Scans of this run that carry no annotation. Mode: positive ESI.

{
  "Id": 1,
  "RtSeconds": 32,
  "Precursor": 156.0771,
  "mz": [81.0455,82.0543,83.0617,93.0460,95.0618,110.0724,111.0730],
  "intensity": [76,197,394,491,65,999,48]
}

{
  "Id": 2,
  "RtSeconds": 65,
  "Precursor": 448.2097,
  "mz": [86.0975,137.0460,138.0492,152.0594,188.0350,289.1200,317.1153,318.1195],
  "intensity": [63,999,44,43,40,107,173,45]
}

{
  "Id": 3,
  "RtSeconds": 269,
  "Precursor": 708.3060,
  "mz": [299.1367,343.1657,344.1714,345.1792,438.2017,439.2089,450.2038,451.2074,464.2184,465.2225,466.2330,467.2360,468.2380,499.2141,500.2152,585.2388,586.2418,587.2441,587.2851,588.2932,706.2908,708.3050],
  "intensity": [55,140,140,91,167,88,116,69,623,336,999,246,45,151,62,768,376,146,237,93,53,416]
}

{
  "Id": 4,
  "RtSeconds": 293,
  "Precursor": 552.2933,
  "mz": [86.0977,104.1076,184.0735,185.0768,534.2828,552.2925],
  "intensity": [65,307,999,63,74,343]
}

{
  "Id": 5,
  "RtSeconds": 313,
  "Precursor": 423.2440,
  "mz": [83.0875,86.1005,104.9679,122.9786,124.9990,130.0677,133.1010,184.0732,234.1130,331.1969,332.2044,349.2070,402.2628,403.2699,404.2194,404.2614,406.2302,420.2725,421.2198,421.2758,423.2439],
  "intensity": [25,23,76,55,16,18,18,59,13,50,15,16,90,36,16,14,17,95,59,38,999]
}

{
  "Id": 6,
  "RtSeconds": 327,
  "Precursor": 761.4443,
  "mz": [148.0040,339.2679,409.2203,464.2831,465.2881,466.2828,482.2933,486.2653,487.2685,488.2617,504.2766,505.2760,522.2857,523.2881,524.2872],
  "intensity": [166,58,66,999,284,75,62,494,108,42,307,108,400,140,45]
}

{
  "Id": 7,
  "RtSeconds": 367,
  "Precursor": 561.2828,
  "mz": [142.9384,144.9349,148.0036,160.9487,184.0738,528.3103,559.2645,561.2828],
  "intensity": [150,8,10,9,11,7,12,999]
}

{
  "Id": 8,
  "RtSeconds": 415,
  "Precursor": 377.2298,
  "mz": [375.2498,377.2297],
  "intensity": [134,999]
}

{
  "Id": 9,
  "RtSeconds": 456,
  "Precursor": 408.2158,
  "mz": [95.0848,98.9851,104.0542,105.0720,119.0865,150.0580,155.0116,175.1484,313.2740,408.2157],
  "intensity": [45,57,36,42,53,55,80,33,156,999]
}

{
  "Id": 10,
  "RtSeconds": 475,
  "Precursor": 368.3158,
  "mz": [83.0854,86.0977,87.1014,95.0876,97.1031,109.1008,121.1021,123.1181,132.1029,133.1041,135.1163,163.1465,266.2805,324.2701],
  "intensity": [40,999,46,104,60,51,72,44,818,94,86,46,52,42]
}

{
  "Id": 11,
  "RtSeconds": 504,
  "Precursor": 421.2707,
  "mz": [81.0722,86.0980,95.0867,98.9854,109.1007,113.0018,123.1170,132.1040,155.0103,156.0150],
  "intensity": [46,45,116,493,71,52,50,108,999,50]
}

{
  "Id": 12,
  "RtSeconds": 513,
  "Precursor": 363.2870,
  "mz": [361.1565,361.2783,363.2888],
  "intensity": [255,172,999]
}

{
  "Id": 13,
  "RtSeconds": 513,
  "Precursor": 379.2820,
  "mz": [118.0860,377.2431,379.2809],
  "intensity": [40,999,214]
}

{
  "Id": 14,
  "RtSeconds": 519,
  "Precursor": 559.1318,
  "mz": [123.1173,184.8873,327.2270,357.0746,377.2010,420.3851,486.4289,487.4318,559.1312],
  "intensity": [120,95,52,67,50,80,219,89,999]
}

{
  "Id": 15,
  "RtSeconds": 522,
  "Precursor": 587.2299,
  "mz": [455.2217,456.2300,457.2364,481.2022,482.2095,483.2172,484.2245,485.2329,486.2386,487.2149,489.2317,499.2146,500.2214,501.2264,502.2337,511.2126,512.2148,513.2280,514.2330,527.2101,528.2093,529.2228,530.2254,543.2390,544.2417,545.2528,546.2576,587.2280],
  "intensity": [45,37,32,25,51,150,113,106,54,21,20,25,35,27,24,183,69,133,45,136,55,85,38,123,65,115,38,999]
}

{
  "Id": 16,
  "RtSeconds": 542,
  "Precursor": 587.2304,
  "mz": [119.0852,123.1171,131.0865,145.1001,147.1167,158.1069,159.1182,175.1501,184.8886,195.1095,482.2067,483.2195,484.2186,485.2313,497.2000,504.3652,511.2099,513.2276,515.1965,527.2095,529.2217,543.2397,544.2385,545.2535,558.0154,587.2312],
  "intensity": [52,66,59,69,100,55,109,52,124,59,80,104,158,90,62,62,174,120,53,92,106,132,63,118,130,999]
}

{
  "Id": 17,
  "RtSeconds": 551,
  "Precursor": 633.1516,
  "mz": [184.8890,321.2401,357.0678,554.3207,633.1505],
  "intensity": [26,20,34,17,999]
}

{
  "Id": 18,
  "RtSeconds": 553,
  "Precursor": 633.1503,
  "mz": [184.8899,633.1504],
  "intensity": [44,999]
}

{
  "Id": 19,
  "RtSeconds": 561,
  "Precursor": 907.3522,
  "mz": [284.8127,907.3521],
  "intensity": [11,999]
}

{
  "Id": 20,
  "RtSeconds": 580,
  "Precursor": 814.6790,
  "mz": [184.0736,252.2674,264.2687,265.2721,278.2838,282.2785,604.6027,605.6070,616.6040,617.6066,618.6179,634.6119,635.6187,796.6675,797.6658],
  "intensity": [547,174,999,216,50,99,101,63,351,136,80,177,109,129,54]
}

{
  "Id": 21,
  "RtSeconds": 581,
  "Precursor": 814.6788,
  "mz": [184.0732,252.2678,253.2737,264.2681,265.2700,266.2839,282.2787,352.3565,604.6004,605.6068,616.6027,617.6055,618.6176,634.6164,635.6126,796.6666],
  "intensity": [498,165,43,999,235,43,103,48,89,68,334,193,105,210,79,113]
}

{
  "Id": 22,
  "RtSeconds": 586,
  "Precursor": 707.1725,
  "mz": [240.8857,359.0291,707.1685],
  "intensity": [36,36,999]
}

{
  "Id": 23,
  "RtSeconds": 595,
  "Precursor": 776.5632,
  "mz": [348.2851,776.5652],
  "intensity": [23,999]
}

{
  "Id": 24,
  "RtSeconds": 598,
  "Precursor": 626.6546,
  "mz": [190.9017,264.2684,476.9941,478.9963,540.0064,541.0078,542.0137,559.0173,560.0173,622.0280,623.0323,624.0336,625.0302],
  "intensity": [99,110,41,52,53,137,65,51,53,55,999,809,91]
}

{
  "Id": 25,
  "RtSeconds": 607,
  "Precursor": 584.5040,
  "mz": [80.9500,190.9004,252.2696,264.2688,265.2716,282.2805,283.2834,338.3047,413.9850,455.9856,558.0135,559.0244],
  "intensity": [45,58,87,999,285,207,102,72,41,42,328,40]
}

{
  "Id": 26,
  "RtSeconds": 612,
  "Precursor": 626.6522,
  "mz": [190.9015,393.9723,477.9924,478.9933,540.0041,541.0148,542.0128,559.0173,560.0264,622.0304,623.0324,624.0328,625.0336],
  "intensity": [181,59,57,51,41,99,89,46,46,62,999,813,96]
}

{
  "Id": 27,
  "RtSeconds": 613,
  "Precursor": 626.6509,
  "mz": [190.9021,264.2708,477.9931,478.9978,479.9978,540.0076,541.0133,542.0109,559.0245,560.0242,622.0268,623.0310,624.0328,625.0405],
  "intensity": [277,62,61,69,46,43,180,101,63,70,63,943,999,148]
}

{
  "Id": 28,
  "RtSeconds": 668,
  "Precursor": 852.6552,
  "mz": [158.9640,176.0649,216.9228,218.9208,226.9505,718.6482,849.6043,850.6819,852.6539],
  "intensity": [46,21,36,14,30,14,12,39,999]
}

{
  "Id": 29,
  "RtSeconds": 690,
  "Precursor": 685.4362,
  "mz": [226.9512,685.4362],
  "intensity": [7,999]
}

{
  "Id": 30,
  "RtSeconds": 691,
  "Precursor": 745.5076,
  "mz": [83.0617,90.9794,158.9644,200.9507,216.9202,226.9522,270.9774,336.9288,685.4394],
  "intensity": [999,51,68,169,52,153,82,47,79]
}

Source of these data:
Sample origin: Kyphosus sandwicensis
Mass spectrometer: maXis
Preparation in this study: Gut section extracts analysed by untargeted LC-MS/MS on a maXis qTOF instrument; extraction blanks included.
Run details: treatment: mixed Sargassum and Gracilaria diet; setting: farmed; material: gut (foregut or midgut)
Title: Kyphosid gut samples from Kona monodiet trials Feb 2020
